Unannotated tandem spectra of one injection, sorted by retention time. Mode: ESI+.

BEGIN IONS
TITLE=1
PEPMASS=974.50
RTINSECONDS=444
971.561 100
972.588 56
963.511 33
964.524 28
972.520 26
961.562 24
970.458 20
965.633 19
860.294 19
962.549 18
957.510 18
956.459 18
952.843 18
952.274 18
969.455 16
965.518 16
958.533 15
970.216 14
968.809 14
967.517 14
963.317 12
955.435 12
968.646 12
341.035 12
956.008 12
959.578 12
954.528 12
961.530 10
950.586 10
953.965 10
952.439 10
945.557 10
END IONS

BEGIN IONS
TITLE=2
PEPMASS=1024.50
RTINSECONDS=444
1005.549 100
1003.556 71
1002.595 54
1006.549 53
1014.481 49
1004.586 43
1015.022 41
1004.526 39
1022.515 38
1019.533 36
1015.516 35
1004.716 35
1011.555 29
986.525 29
1006.321 25
1016.003 24
1007.522 24
1006.941 24
1000.756 23
1019.441 20
1016.215 20
1013.561 20
1012.077 20
1001.491 20
972.558 19
1017.569 18
341.025 16
1016.449 16
1012.590 16
1006.637 16
1007.375 16
1001.708 16
997.431 16
880.467 15
864.284 14
844.339 14
END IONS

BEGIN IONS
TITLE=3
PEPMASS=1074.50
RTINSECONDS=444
1057.604 100
1057.926 60
1071.487 53
1061.666 50
1062.625 50
1058.468 50
1058.550 46
1064.560 46
1060.356 40
1053.647 40
1059.033 40
341.046 40
1071.926 33
1063.555 33
1061.493 33
1062.432 33
1056.631 33
1052.552 33
1037.047 33
325.060 31
1070.497 30
1064.385 27
1061.576 26
1057.283 26
1054.337 26
1055.327 26
1052.503 26
1042.026 26
962.095 25
1069.516 23
1059.520 20
1066.021 20
1065.569 20
1062.087 20
1058.022 20
1058.635 20
END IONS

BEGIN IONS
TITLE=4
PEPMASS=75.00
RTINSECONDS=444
59.052 100
61.034 23
69.044 20
60.048 11
53.003 9
62.038 6
58.066 5
END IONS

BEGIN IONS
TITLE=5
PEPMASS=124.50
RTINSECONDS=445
118.086 100
58.065 72
59.072 27
73.066 19
59.049 18
70.065 14
91.053 13
72.082 13
77.038 12
65.037 12
84.044 11
121.028 10
84.081 8
56.049 7
79.056 6
114.088 6
119.091 6
80.050 6
117.065 6
121.083 6
109.010 6
84.959 5
75.043 5
122.092 5
55.054 5
57.066 5
95.051 4
69.068 4
111.013 4
116.075 4
END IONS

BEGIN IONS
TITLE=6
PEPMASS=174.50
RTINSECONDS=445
162.113 100
138.068 67
149.024 60
120.083 46
135.044 44
105.035 31
103.047 26
114.127 25
170.100 25
163.041 24
85.030 23
163.122 23
70.067 23
91.053 22
77.040 21
135.102 21
133.069 19
171.149 19
95.086 18
73.064 18
55.055 16
130.067 16
156.050 16
158.093 15
121.064 15
143.074 15
93.065 15
139.071 15
81.070 15
105.070 14
157.094 14
118.088 14
151.106 14
152.113 14
121.086 13
161.097 13
END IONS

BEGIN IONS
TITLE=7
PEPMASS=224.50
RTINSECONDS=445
188.068 100
85.029 99
205.157 56
187.098 54
149.023 54
146.060 39
159.065 35
118.064 29
220.182 28
189.073 19
217.107 17
145.100 17
144.080 16
161.095 15
143.076 15
60.081 14
59.059 13
207.119 13
219.175 13
206.160 12
170.059 12
158.029 11
57.033 11
209.151 11
147.064 11
129.066 11
165.056 11
130.052 11
57.071 10
214.093 10
203.133 9
215.143 9
177.053 9
121.102 9
121.066 9
91.054 9
END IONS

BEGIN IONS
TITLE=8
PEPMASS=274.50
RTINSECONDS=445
149.022 100
130.048 82
265.116 28
84.043 19
136.074 16
147.074 15
129.065 15
248.091 13
91.052 13
150.025 10
266.125 9
205.084 9
247.108 9
131.052 8
148.081 5
257.098 4
270.069 4
END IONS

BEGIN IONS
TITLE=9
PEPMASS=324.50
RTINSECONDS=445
303.072 100
290.187 30
301.138 27
318.191 25
304.077 22
322.212 21
305.071 21
309.079 19
317.117 18
304.199 18
265.114 17
247.144 16
188.068 16
133.083 15
321.125 14
205.095 14
305.146 13
283.175 12
130.049 11
221.136 11
197.929 10
319.109 10
189.077 9
199.165 9
313.187 8
303.143 8
112.890 8
245.095 8
315.129 8
317.193 7
89.057 7
146.060 7
266.128 7
177.110 7
311.157 7
175.003 7
END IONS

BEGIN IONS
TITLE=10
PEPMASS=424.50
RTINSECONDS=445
409.183 100
411.213 35
410.187 33
412.223 11
385.209 10
404.193 7
402.232 6
407.186 5
133.085 5
END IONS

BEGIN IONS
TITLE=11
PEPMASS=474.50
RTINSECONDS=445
455.249 100
472.277 76
456.256 33
463.290 12
341.018 12
133.085 11
261.134 11
469.209 10
445.122 10
457.257 8
429.089 7
451.180 6
89.058 6
155.071 6
446.122 6
177.112 5
461.183 5
369.121 5
173.084 5
221.083 5
411.223 4
207.031 4
430.087 4
445.283 4
305.162 4
END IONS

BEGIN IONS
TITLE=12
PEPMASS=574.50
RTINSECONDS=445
561.307 100
553.230 44
572.343 40
555.241 39
558.267 34
556.349 33
569.225 31
562.316 29
564.315 24
571.247 23
557.360 21
552.312 19
568.329 17
569.295 16
551.207 16
560.267 16
545.312 15
287.104 15
567.239 15
559.281 14
570.315 14
554.326 14
556.252 14
557.264 14
554.231 12
557.229 11
239.147 11
END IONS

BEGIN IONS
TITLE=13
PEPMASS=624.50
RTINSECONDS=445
616.369 100
610.181 66
612.320 59
611.178 51
617.372 43
612.180 40
613.245 39
355.074 30
601.263 28
613.313 28
608.334 27
610.303 26
605.338 25
622.358 24
615.257 21
356.074 18
599.376 18
614.349 16
586.364 13
619.297 12
614.255 11
618.355 10
587.369 10
607.361 10
600.368 10
221.087 10
598.360 10
614.185 9
606.348 9
620.334 9
574.369 9
611.328 9
END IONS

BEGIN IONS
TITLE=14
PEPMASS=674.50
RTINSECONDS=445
654.334 100
670.349 65
656.359 61
672.336 59
668.346 52
652.367 25
659.284 24
655.324 23
653.376 23
657.354 22
666.370 18
669.343 17
657.287 17
616.371 17
429.090 16
658.309 15
341.026 13
671.316 12
430.090 12
569.278 12
667.399 10
657.232 10
651.364 10
647.403 10
663.378 10
617.354 10
658.373 10
651.299 9
595.282 9
598.360 9
639.374 9
660.312 9
671.384 9
END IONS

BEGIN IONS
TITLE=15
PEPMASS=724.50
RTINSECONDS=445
705.391 100
642.385 75
643.392 71
709.416 64
721.383 60
697.437 54
717.294 47
705.263 47
703.289 45
712.442 45
683.405 42
711.432 41
699.421 41
710.427 39
685.428 36
624.367 36
722.394 36
720.427 35
698.439 33
341.033 32
684.427 31
715.418 31
722.331 27
714.342 25
706.348 25
706.397 23
701.400 23
704.381 23
719.273 22
718.391 22
708.926 22
700.529 22
END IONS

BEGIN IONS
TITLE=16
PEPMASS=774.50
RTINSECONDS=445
765.406 100
767.429 97
768.438 52
766.413 37
750.426 28
753.414 27
727.440 20
751.416 19
769.427 18
754.394 15
758.221 14
743.434 13
752.389 10
759.227 10
759.299 8
752.432 8
760.423 8
728.454 7
760.215 7
763.411 6
766.282 6
764.407 6
756.374 6
761.235 6
756.449 6
341.027 5
758.439 5
764.474 5
774.498 5
770.404 5
755.527 4
753.975 4
744.432 4
END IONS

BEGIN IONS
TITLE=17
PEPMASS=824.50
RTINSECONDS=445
749.425 100
816.463 95
810.445 78
794.474 67
820.502 65
804.340 63
804.463 60
819.435 59
817.442 57
813.432 54
341.024 54
795.490 52
809.400 50
803.378 49
811.444 48
812.411 43
355.068 43
805.427 43
802.010 43
818.430 41
791.444 41
750.413 39
822.358 39
727.434 39
821.491 37
811.378 37
806.451 37
822.700 35
810.384 35
814.428 34
813.316 34
810.724 34
807.343 34
END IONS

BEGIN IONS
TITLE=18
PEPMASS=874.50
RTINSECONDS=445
860.494 100
861.490 57
862.492 27
854.496 25
864.467 20
838.502 18
852.479 11
866.494 10
850.441 10
858.470 10
865.483 9
868.453 8
851.468 8
870.273 7
855.529 7
851.804 6
863.508 6
341.029 5
798.239 5
853.531 5
838.314 5
861.326 5
872.587 4
867.489 4
864.550 4
857.506 4
850.827 4
854.425 4
834.483 4
834.949 4
765.384 4
END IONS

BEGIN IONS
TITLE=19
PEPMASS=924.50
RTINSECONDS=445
910.483 100
906.468 72
905.469 51
908.467 44
924.487 43
907.467 35
922.472 29
908.240 27
918.499 26
914.934 25
341.027 23
908.524 22
919.724 22
903.500 22
903.429 21
860.495 20
906.505 19
909.730 19
902.529 19
744.382 19
861.505 19
908.841 17
922.987 17
914.472 17
909.505 17
921.456 14
907.264 14
903.575 14
902.446 14
838.486 13
END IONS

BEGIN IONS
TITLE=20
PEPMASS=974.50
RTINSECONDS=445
972.561 100
971.555 99
962.547 40
959.545 36
958.447 36
961.533 33
953.462 30
341.035 27
949.585 27
951.597 25
956.510 25
969.443 23
965.446 23
954.615 23
951.522 19
963.367 18
962.202 18
957.450 18
960.536 16
963.520 15
966.565 15
968.464 14
950.492 11
END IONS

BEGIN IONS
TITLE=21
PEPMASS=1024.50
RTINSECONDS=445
1003.543 100
1005.569 62
1004.539 49
1014.508 43
1002.547 36
1016.520 35
1019.543 35
1007.488 34
1006.515 34
1015.509 28
1021.536 28
1008.811 28
1013.540 27
1020.531 26
1012.529 25
1001.603 25
1002.450 25
1017.550 23
1008.497 22
1002.592 22
1009.717 21
1017.261 20
1015.041 20
1005.808 20
1012.793 17
1022.556 16
1001.548 15
1007.573 14
341.030 13
1010.115 13
1021.132 11
1018.538 11
1018.919 11
1016.802 11
1011.046 11
1011.504 11
END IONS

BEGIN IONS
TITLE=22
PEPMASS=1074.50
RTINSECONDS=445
1072.642 100
1055.607 66
1051.589 66
1061.555 60
1058.679 56
1056.944 53
1059.464 47
1059.664 46
1053.545 43
1074.509 40
1058.006 40
1056.479 40
1059.397 40
1046.013 39
1063.489 37
1060.615 33
1066.552 33
1057.504 33
341.032 32
1058.529 27
1066.709 27
1057.107 26
1042.085 26
1002.344 26
878.433 24
112.893 24
1054.657 23
END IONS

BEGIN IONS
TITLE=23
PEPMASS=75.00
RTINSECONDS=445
59.049 100
61.035 16
69.044 10
53.037 10
53.002 9
56.048 7
73.064 4
END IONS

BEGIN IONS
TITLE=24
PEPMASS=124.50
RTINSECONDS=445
118.087 100
58.065 61
59.049 25
59.073 20
65.038 15
73.065 12
70.065 10
121.031 8
77.040 8
116.073 8
119.088 8
114.069 7
84.046 7
86.063 6
72.082 6
91.053 6
84.082 6
103.051 6
51.024 6
115.055 6
114.090 6
69.070 6
53.039 5
56.051 5
78.039 5
96.046 5
93.062 5
100.075 4
122.062 4
57.071 4
85.063 4
END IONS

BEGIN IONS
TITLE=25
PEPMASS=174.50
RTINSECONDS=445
162.113 100
138.066 75
120.080 54
135.045 45
149.023 42
77.037 40
70.064 39
133.067 37
115.055 35
103.053 34
157.097 34
105.033 32
91.055 29
161.102 27
107.051 26
134.096 25
55.055 24
165.092 24
93.067 23
170.097 23
105.068 23
114.129 23
163.040 22
121.064 21
143.072 21
58.064 21
149.119 21
117.060 20
84.958 20
107.086 19
164.077 19
59.050 18
130.069 18
67.055 18
110.072 18
73.065 17
END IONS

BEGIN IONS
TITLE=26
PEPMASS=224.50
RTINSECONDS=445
85.028 100
188.069 97
187.096 73
146.058 57
205.158 54
149.023 49
144.090 28
118.064 22
165.052 20
220.177 17
159.064 16
161.093 15
145.096 15
117.061 15
136.071 14
160.073 14
93.069 14
91.053 14
189.073 13
143.075 13
130.053 12
60.080 12
119.079 12
177.122 11
111.115 10
219.175 10
129.068 10
206.158 10
173.078 10
155.072 9
77.037 9
213.100 9
147.062 8
194.084 8
187.161 8
158.027 8
END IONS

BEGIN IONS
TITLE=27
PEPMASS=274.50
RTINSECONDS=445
149.022 100
130.048 72
265.116 21
84.043 14
150.024 11
147.073 10
91.052 10
248.090 10
136.074 9
205.086 8
129.064 6
131.051 6
247.108 5
266.128 5
END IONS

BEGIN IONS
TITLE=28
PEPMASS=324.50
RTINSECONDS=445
303.077 100
290.187 26
309.084 23
322.213 21
305.082 20
316.208 18
188.072 17
317.211 17
318.198 17
304.083 17
321.127 16
301.142 16
317.116 15
133.087 15
302.149 13
303.147 13
265.123 12
305.151 12
319.175 11
89.059 11
199.172 11
130.051 11
313.265 10
304.210 10
209.143 10
247.139 10
277.154 9
291.193 9
233.035 9
310.092 9
319.119 9
287.099 9
177.114 8
112.897 8
283.182 8
167.072 7
END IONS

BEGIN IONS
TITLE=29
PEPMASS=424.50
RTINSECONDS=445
409.184 100
411.211 33
410.189 30
385.207 11
402.230 9
412.220 8
407.193 5
133.086 5
416.215 4
END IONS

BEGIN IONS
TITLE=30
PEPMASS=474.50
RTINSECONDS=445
455.246 100
472.273 62
456.251 32
133.084 12
261.129 11
457.250 10
341.019 10
445.117 8
155.069 8
305.157 7
469.204 7
429.088 7
89.058 7
463.286 6
411.217 5
177.111 5
459.271 4
END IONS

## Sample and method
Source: Homo sapiens
MS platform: TripleTOF 5600+
Sample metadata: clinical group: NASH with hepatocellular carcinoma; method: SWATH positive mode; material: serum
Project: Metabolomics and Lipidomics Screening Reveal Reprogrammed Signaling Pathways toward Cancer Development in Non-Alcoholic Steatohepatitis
